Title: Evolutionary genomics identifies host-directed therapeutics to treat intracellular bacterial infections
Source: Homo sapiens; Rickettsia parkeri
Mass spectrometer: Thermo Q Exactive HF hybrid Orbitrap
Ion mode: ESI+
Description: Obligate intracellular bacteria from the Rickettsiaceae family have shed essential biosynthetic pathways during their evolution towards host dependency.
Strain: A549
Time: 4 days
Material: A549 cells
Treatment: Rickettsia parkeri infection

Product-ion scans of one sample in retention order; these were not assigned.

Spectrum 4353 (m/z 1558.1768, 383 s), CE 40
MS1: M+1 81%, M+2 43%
Abundant (above 30% of base peak): [184.0735]
Less abundant (5-30%): [125.0001 / 185.0768 / 788.6169 / 789.6204]

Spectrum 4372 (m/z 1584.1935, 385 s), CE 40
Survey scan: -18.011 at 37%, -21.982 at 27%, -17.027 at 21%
Abundant (above 30% of base peak): [184.0735]
Less abundant (5-30%): [125.0001 / 814.6329]

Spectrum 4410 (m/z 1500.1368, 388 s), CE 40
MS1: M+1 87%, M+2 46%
Abundant (above 30% of base peak): [391.3210 / 605.5512]
Less abundant (5-30%): [109.1017 / 121.1017 / 363.2897 / 364.2611 / 392.2912 / 613.5565 / 754.5750]
Low abundance (below 5%): [107.0861 / 135.1172 / 308.2952 / 746.5722]

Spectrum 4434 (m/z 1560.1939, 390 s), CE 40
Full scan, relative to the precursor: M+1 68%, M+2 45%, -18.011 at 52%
Abundant (above 30% of base peak): [184.0736 / 814.6329]
Less abundant (5-30%): [125.0002]

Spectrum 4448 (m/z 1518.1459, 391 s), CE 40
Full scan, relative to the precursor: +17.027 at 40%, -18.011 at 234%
Abundant (above 30% of base peak): [184.0735 / 605.5509 / 631.5665 / 772.6215]
Less abundant (5-30%): [125.0001]
Low abundance (below 5%): [109.1016 / 121.1015 / 135.1171 / 308.2949 / 746.5939]

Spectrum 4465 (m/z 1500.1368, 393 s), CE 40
Abundant (above 30% of base peak): [184.0736 / 391.3210 / 605.5512 / 606.5543]
Less abundant (5-30%): [107.0862 / 109.1017 / 121.1015 / 125.0002 / 135.1171 / 363.2898 / 364.2558 / 365.2639 / 392.3245 / 613.5562 / 614.5607 / 746.5966 / 747.6022]
Low abundance (below 5%): [266.2844 / 308.2946 / 392.2849 / 754.5758 / 755.5803]

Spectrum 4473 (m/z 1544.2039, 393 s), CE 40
Abundant (above 30% of base peak): [184.0735]
Less abundant (5-30%): [125.0001 / 772.6222 / 798.6378]

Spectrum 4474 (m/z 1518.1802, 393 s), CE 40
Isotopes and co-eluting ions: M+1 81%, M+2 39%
Abundant (above 30% of base peak): [184.0734 / 772.6216]
Less abundant (5-30%): [125.0000 / 605.5507 / 631.5665]
Low abundance (below 5%): [746.6049]

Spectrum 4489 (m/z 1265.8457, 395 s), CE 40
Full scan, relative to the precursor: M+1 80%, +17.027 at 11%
Abundant (above 30% of base peak): [264.2687 / 632.6347]
Less abundant (5-30%): [252.2689 / 274.0923 / 282.2792 / 614.6248 / 794.6881 / 956.7402]
Low abundance (below 5%): [121.0288 / 292.1028]

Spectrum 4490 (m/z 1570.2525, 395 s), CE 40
Abundant (above 30% of base peak): [184.0735]
Less abundant (5-30%): [125.0001 / 772.6224 / 798.6379 / 1570.2539]

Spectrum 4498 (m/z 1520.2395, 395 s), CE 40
Abundant (above 30% of base peak): [184.0735]
Less abundant (5-30%): [125.0001 / 748.6225 / 772.6226 / 1520.2369]

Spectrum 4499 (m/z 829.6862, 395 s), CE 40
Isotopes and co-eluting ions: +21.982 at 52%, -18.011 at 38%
Abundant (above 30% of base peak): [184.0737]
Less abundant (5-30%): [60.0817 / 86.0972 / 125.0002]
Low abundance (below 5%): [71.0738 / 185.0770]

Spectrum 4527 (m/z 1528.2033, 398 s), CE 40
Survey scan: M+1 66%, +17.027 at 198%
Abundant (above 30% of base peak): [184.0736]
Less abundant (5-30%): [125.0001 / 748.6223 / 772.6223 / 774.6359]
Low abundance (below 5%): [185.0769 / 773.6255]

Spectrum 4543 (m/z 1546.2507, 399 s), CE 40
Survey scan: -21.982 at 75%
Abundant (above 30% of base peak): [184.0736]
Less abundant (5-30%): [125.0002 / 748.6224 / 772.6226 / 774.6376 / 1546.2524]

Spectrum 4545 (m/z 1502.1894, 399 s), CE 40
Abundant (above 30% of base peak): [184.0735 / 748.6223]
Less abundant (5-30%): [125.0001]

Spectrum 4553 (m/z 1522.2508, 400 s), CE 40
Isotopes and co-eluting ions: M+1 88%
Abundant (above 30% of base peak): [184.0734]
Less abundant (5-30%): [125.0001 / 748.6221 / 774.6374 / 1522.2513]

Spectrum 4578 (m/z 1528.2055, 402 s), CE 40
Abundant (above 30% of base peak): [184.0735]
Less abundant (5-30%): [125.0001 / 185.0769 / 774.6377 / 775.6409]

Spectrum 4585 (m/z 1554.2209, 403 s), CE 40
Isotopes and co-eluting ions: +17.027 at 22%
Abundant (above 30% of base peak): [184.0736]
Less abundant (5-30%): [125.0002 / 185.0768 / 774.6378 / 775.6410 / 800.6536 / 801.6567]

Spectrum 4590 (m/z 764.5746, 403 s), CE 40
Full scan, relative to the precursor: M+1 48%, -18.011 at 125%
Abundant (above 30% of base peak): [102.1283]
Less abundant (5-30%): [60.0817]

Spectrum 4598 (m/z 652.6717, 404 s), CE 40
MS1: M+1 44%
Abundant (above 30% of base peak): [88.1128]

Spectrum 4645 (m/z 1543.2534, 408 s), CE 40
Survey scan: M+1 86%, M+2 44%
Abundant (above 30% of base peak): [184.0735]
Less abundant (5-30%): [125.0001 / 813.6850]

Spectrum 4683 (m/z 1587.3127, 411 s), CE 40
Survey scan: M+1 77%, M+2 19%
Abundant (above 30% of base peak): [184.0736]
Less abundant (5-30%): [125.0001 / 185.0769 / 774.6376]
Low abundance (below 5%): [775.6417 / 800.6534 / 801.6580]

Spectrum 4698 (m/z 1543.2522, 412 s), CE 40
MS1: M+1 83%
Abundant (above 30% of base peak): [184.0735]
Less abundant (5-30%): [125.0001 / 185.0768 / 813.6848 / 814.6882]

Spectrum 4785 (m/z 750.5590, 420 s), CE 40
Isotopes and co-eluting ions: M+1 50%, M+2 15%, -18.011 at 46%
Abundant (above 30% of base peak): [88.1128]
Low abundance (below 5%): [184.0736]

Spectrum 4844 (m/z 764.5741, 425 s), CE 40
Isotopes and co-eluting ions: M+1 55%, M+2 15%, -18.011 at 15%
Abundant (above 30% of base peak): [102.1283]
Less abundant (5-30%): [60.0817]

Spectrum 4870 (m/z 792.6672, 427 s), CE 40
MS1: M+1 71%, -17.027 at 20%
Abundant (above 30% of base peak): [264.2689]
Less abundant (5-30%): [82.0659 / 184.0737 / 252.2689 / 282.2795 / 612.6094 / 792.6737]
Low abundance (below 5%): [55.0552 / 56.0504 / 67.0551 / 69.0708 / 79.0551 / 81.0707 / 86.0972 / 93.0706 / 95.0862 / 96.0816 / 185.0771 / 186.0782]

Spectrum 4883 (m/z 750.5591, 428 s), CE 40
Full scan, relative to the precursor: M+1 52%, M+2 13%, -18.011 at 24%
Abundant (above 30% of base peak): [88.1128]

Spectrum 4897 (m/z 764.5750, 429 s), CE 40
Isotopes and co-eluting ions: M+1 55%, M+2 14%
Abundant (above 30% of base peak): [102.1283]
Less abundant (5-30%): [60.0817]

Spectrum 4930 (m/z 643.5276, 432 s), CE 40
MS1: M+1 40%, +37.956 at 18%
Abundant (above 30% of base peak): [643.5267]
Low abundance (below 5%): [54.9047 / 55.0550 / 57.0345 / 57.0707 / 67.0551 / 68.8934 / 69.0707 / 71.0863 / 73.0713 / 81.0707 / 85.1020 / 91.0550 / 94.9418 / 95.0862 / 160.8877 / 301.7851 / 361.2707]

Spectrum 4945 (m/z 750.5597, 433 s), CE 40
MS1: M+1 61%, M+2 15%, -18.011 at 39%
Abundant (above 30% of base peak): [88.1128]

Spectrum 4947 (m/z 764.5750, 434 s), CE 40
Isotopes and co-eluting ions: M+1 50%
Abundant (above 30% of base peak): [102.1283]
Less abundant (5-30%): [60.0817]

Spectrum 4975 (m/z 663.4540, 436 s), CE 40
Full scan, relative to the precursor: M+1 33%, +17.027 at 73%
Abundant (above 30% of base peak): [57.0708 / 327.0785 / 383.1412 / 439.2036 / 495.2672 / 551.3298 / 607.3927]
Less abundant (5-30%): [91.0551 / 147.1168 / 251.0469 / 663.4554]
Low abundance (below 5%): [67.0553 / 102.1288 / 105.0705 / 233.0378]

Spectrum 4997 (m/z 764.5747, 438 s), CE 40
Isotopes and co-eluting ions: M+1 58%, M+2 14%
Abundant (above 30% of base peak): [102.1283]
Less abundant (5-30%): [60.0817]

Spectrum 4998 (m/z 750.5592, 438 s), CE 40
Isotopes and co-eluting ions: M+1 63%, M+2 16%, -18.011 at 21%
Abundant (above 30% of base peak): [88.1128]

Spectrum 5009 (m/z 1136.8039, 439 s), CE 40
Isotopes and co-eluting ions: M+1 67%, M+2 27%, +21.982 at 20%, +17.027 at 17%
Abundant (above 30% of base peak): [264.2687 / 632.6347]
Less abundant (5-30%): [82.0659 / 252.2689 / 282.2792 / 614.6250 / 1118.7948]
Low abundance (below 5%): [79.0550 / 81.0707 / 95.0863 / 96.0815 / 794.6884 / 956.7455]

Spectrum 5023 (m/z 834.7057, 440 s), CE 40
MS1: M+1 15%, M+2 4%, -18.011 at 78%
Abundant (above 30% of base peak): [184.0737]
Less abundant (5-30%): [60.0817 / 86.0972 / 87.1004 / 125.0002 / 185.0771 / 186.0782 / 443.3525]
Low abundance (below 5%): [71.0739 / 98.9848 / 104.1076 / 127.0044]

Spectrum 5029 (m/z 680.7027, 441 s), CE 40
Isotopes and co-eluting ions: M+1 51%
Abundant (above 30% of base peak): [88.1128]
Low abundance (below 5%): [310.3106 / 439.2027 / 495.2664]

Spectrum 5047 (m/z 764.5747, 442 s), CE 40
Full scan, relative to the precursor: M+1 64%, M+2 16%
Abundant (above 30% of base peak): [102.1283]
Less abundant (5-30%): [60.0816]

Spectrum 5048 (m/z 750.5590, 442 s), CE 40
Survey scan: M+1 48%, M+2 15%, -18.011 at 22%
Abundant (above 30% of base peak): [88.1128]
Less abundant (5-30%): [102.1284]

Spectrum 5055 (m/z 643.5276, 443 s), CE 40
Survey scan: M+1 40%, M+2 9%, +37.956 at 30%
Abundant (above 30% of base peak): [643.5266]
Low abundance (below 5%): [50.0171 / 55.0552 / 57.0709 / 67.0548 / 71.0861 / 81.0703 / 109.1017 / 192.1116 / 301.7934 / 359.2520]

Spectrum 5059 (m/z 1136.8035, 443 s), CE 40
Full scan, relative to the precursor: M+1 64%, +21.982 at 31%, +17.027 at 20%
Abundant (above 30% of base peak): [264.2688 / 632.6346]
Less abundant (5-30%): [82.0659 / 252.2687 / 282.2792 / 614.6246 / 1118.7944]
Low abundance (below 5%): [79.0551 / 81.0707 / 794.6877 / 956.7435]

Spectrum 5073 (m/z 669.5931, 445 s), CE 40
Abundant (above 30% of base peak): [57.0345 / 57.0707 / 63.9537 / 67.0550 / 71.0864 / 79.0551 / 81.0706 / 93.0705 / 95.0862 / 102.1276 / 301.8054 / 329.2446 / 363.2884 / 385.2703]
Less abundant (5-30%): [561.9689]

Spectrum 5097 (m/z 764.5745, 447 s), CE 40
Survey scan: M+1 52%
Abundant (above 30% of base peak): [102.1284]
Less abundant (5-30%): [60.0817]

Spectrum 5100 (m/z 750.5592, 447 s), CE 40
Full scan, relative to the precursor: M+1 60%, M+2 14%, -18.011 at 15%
Abundant (above 30% of base peak): [88.1128]

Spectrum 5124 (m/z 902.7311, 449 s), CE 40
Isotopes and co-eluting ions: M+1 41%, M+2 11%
Abundant (above 30% of base peak): [184.0737]
Less abundant (5-30%): [86.0972 / 125.0003 / 844.6811]
Low abundance (below 5%): [71.0740 / 717.6662]

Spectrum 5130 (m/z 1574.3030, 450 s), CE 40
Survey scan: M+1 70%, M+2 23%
Abundant (above 30% of base peak): [184.0737]
Less abundant (5-30%): [125.0002 / 185.0771 / 815.7018 / 816.7047]

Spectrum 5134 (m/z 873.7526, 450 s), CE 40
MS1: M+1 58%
Abundant (above 30% of base peak): [184.0736]
Less abundant (5-30%): [86.0972 / 125.0002 / 185.0770 / 186.0778]
Low abundance (below 5%): [71.0738]

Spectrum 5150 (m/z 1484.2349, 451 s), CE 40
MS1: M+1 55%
Abundant (above 30% of base peak): [778.6094 / 837.6829]
Less abundant (5-30%): [146.9819 / 654.6165]

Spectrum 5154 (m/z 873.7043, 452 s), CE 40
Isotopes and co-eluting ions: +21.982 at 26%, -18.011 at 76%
Abundant (above 30% of base peak): [184.0736]
Less abundant (5-30%): [86.0972 / 125.0002 / 185.0770 / 186.0779]
Low abundance (below 5%): [71.0738 / 87.1004 / 98.9849]

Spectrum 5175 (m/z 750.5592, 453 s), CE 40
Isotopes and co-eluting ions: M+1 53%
Abundant (above 30% of base peak): [88.1128]

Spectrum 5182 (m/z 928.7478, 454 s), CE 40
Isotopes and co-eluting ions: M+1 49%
Abundant (above 30% of base peak): [184.0737]
Less abundant (5-30%): [86.0972 / 125.0003 / 870.6963]
Low abundance (below 5%): [71.0738 / 98.9849]

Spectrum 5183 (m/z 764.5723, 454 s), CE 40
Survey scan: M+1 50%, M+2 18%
Abundant (above 30% of base peak): [102.1284]
Less abundant (5-30%): [60.0817]

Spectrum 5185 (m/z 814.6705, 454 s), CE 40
Abundant (above 30% of base peak): [184.0736]
Less abundant (5-30%): [60.0817 / 86.0972 / 125.0002]
Low abundance (below 5%): [673.6121]

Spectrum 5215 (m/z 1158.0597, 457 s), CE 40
Abundant (above 30% of base peak): [577.5175 / 603.5330]

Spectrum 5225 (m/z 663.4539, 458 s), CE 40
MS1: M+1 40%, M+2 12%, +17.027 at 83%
Abundant (above 30% of base peak): [57.0708 / 327.0785 / 383.1412 / 439.2041 / 495.2669 / 551.3300 / 607.3919]
Less abundant (5-30%): [91.0550 / 147.1171 / 251.0471 / 663.4546]
Low abundance (below 5%): [233.0373]

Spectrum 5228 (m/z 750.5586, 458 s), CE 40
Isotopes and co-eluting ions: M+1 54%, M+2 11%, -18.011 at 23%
Abundant (above 30% of base peak): [88.1128]

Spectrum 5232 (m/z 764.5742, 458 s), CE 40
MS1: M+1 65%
Abundant (above 30% of base peak): [102.1283]
Less abundant (5-30%): [60.0817]

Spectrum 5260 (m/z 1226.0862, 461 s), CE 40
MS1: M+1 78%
Abundant (above 30% of base peak): [603.5328 / 645.5435]
Less abundant (5-30%): [619.5298 / 629.5484]

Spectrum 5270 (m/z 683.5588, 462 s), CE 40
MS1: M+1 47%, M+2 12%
Abundant (above 30% of base peak): [683.5585]
Low abundance (below 5%): [55.0552 / 57.0344 / 57.0709 / 59.0615 / 60.0818 / 67.0550 / 69.0708 / 75.9483 / 75.9532 / 79.0552 / 81.0708 / 83.0861 / 91.0548 / 93.0709 / 95.0861 / 102.1285 / 105.0705 / 109.1015 / 131.0862 / 301.7966 / 343.2544]

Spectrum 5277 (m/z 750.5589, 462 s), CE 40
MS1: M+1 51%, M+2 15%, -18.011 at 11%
Abundant (above 30% of base peak): [88.1128]
Less abundant (5-30%): [102.1283]

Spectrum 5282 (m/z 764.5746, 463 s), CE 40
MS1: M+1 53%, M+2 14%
Abundant (above 30% of base peak): [102.1284]
Less abundant (5-30%): [60.0817]

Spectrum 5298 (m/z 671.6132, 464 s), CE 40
Abundant (above 30% of base peak): [55.0553 / 57.0711 / 67.0556 / 69.0711 / 71.0864 / 81.0708 / 83.0864 / 93.0708 / 95.0864 / 97.1020 / 167.8968 / 167.9108 / 271.2047 / 301.7691 / 301.8109 / 339.2892 / 361.2709]
Less abundant (5-30%): [143.1541 / 165.0260 / 167.8823 / 177.0839 / 217.0339]

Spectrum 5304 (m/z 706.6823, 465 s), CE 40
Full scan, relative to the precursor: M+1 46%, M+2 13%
Abundant (above 30% of base peak): [59.0613]
